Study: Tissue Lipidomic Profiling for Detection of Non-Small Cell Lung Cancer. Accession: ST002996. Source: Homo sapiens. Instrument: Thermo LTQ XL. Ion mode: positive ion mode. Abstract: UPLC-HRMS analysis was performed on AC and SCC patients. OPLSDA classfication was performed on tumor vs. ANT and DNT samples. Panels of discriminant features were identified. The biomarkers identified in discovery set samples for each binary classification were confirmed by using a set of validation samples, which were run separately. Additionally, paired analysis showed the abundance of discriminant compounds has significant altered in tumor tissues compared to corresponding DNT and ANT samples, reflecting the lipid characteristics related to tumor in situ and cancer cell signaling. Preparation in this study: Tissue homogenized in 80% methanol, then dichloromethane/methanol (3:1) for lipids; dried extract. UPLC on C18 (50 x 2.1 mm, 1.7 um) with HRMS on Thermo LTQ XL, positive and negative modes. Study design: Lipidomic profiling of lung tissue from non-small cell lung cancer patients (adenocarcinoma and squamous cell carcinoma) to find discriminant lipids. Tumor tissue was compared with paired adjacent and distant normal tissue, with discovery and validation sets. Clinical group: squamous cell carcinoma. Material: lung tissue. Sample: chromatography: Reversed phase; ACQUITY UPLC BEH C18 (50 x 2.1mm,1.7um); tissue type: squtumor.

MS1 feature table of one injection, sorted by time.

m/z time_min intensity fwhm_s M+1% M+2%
505.3894 2.58 1.0e6 11 72 -
992.7449 2.58 6.4e5 9 51 -
483.3770 2.62 8.6e5 8 - -
565.4052 2.62 5.1e5 11 - -
478.3888 2.64 1.1e6 11 39 -
462.3571 2.64 1.0e6 10 34 -
250.1776 2.64 6.7e5 79 - -
582.3766 2.64 6.2e5 18 35 -
483.3446 2.64 5.1e5 8 - -
538.4233 2.66 2.5e6 12 32 -
948.7190 2.66 6.1e5 10 57 -
622.4441 2.67 6.6e6 12 37 8
564.4387 2.67 2.5e6 13 35 -
588.4387 2.67 8.0e5 14 35 -
163.0977 2.67 6.5e5 137 - -
494.3603 2.70 4.7e6 14 29 5
904.6924 2.70 7.6e5 11 52 -
632.4552 2.72 2.1e6 13 46 16
520.3758 2.72 1.6e6 12 31 -
698.4754 2.74 8.4e5 11 48 -
860.6662 2.74 7.4e5 11 49 -
450.3012 2.76 2.2e6 11 25 -
358.3138 2.76 7.4e5 9 33 -
567.3807 2.76 7.1e5 7 - -
428.3194 2.77 3.2e6 11 31 -
648.4594 2.77 2.0e6 14 43 -
441.3542 2.77 8.5e5 11 32 -
240.2684 2.77 8.5e5 27 - -
445.3456 2.77 7.0e5 11 - -
466.2748 2.77 5.9e5 12 - -
816.6399 2.81 7.7e5 11 55 -
538.1447 2.83 8.7e5 14 54 33
590.4541 2.85 4.1e6 13 38 8
496.4360 2.85 1.8e6 13 37 -
506.4178 2.85 8.9e5 12 38 -
610.4310 2.87 2.4e6 13 34 16
772.6135 2.87 8.6e5 11 46 -
489.3126 2.87 8.5e5 13 39 -
214.1800 2.87 7.1e5 175 - -
148.0868 2.87 6.8e5 139 - -
